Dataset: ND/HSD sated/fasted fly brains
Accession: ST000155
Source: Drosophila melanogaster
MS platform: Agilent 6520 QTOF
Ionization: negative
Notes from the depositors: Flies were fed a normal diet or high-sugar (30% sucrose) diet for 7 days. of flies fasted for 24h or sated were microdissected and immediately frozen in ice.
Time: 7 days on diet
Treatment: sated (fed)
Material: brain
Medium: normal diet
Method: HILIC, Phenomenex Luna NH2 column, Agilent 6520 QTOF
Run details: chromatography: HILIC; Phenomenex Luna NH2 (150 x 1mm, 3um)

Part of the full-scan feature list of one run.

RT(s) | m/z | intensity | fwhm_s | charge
742 | 470.858 | 1.0e3 | 10 | -
742 | 420.776 | 9.8e2 | 17 | -
742 | 542.926 | 8.4e2 | 9 | -
742 | 428.016 | 8.4e2 | 7 | -
742 | 117.975 | 7.0e2 | 11 | -
744 | 632.940 | 2.3e3 | 9 | -
744 | 502.937 | 1.9e3 | 23 | -
744 | 656.986 | 1.8e3 | 9 | -
744 | 402.891 | 1.6e3 | 6 | -
744 | 690.902 | 1.4e3 | 13 | -
744 | 714.944 | 1.3e3 | 10 | -
744 | 240.880 | 1.2e3 | 10 | -
744 | 626.826 | 1.1e3 | 7 | -
744 | 428.930 | 1.0e3 | 12 | -
744 | 444.816 | 1.0e3 | 25 | -
744 | 378.845 | 9.8e2 | 14 | -
744 | 650.897 | 9.2e2 | 8 | -
744 | 528.737 | 7.2e2 | 14 | -
744 | 462.763 | 6.9e2 | 10 | -
745 | 388.027 | 2.4e3 | 37 | -
745 | 340.983 | 2.3e3 | 9 | -
745 | 204.968 | 1.8e3 | 8 | -
745 | 282.973 | 1.7e3 | 25 | -
745 | 633.027 | 1.7e3 | 33 | -
745 | 632.860 | 1.7e3 | 16 | -
745 | 462.846 | 1.3e3 | 24 | -
745 | 462.924 | 1.3e3 | 10 | -
745 | 422.775 | 1.2e3 | 7 | -
745 | 566.978 | 1.1e3 | 15 | -
745 | 526.812 | 1.1e3 | 8 | -
745 | 664.800 | 8.7e2 | 8 | -
745 | 373.007 | 7.8e2 | 7 | -
745 | 762.957 | 7.3e2 | 5 | -
746 | 255.232 | 1.6e3 | 24 | -
746 | 137.035 | 1.6e3 | 10 | -
746 | 480.808 | 1.2e3 | 12 | -
746 | 272.881 | 1.1e3 | 7 | -
746 | 386.855 | 1.1e3 | 39 | -
746 | 404.885 | 1.1e3 | 8 | -
746 | 306.853 | 1.0e3 | 22 | -
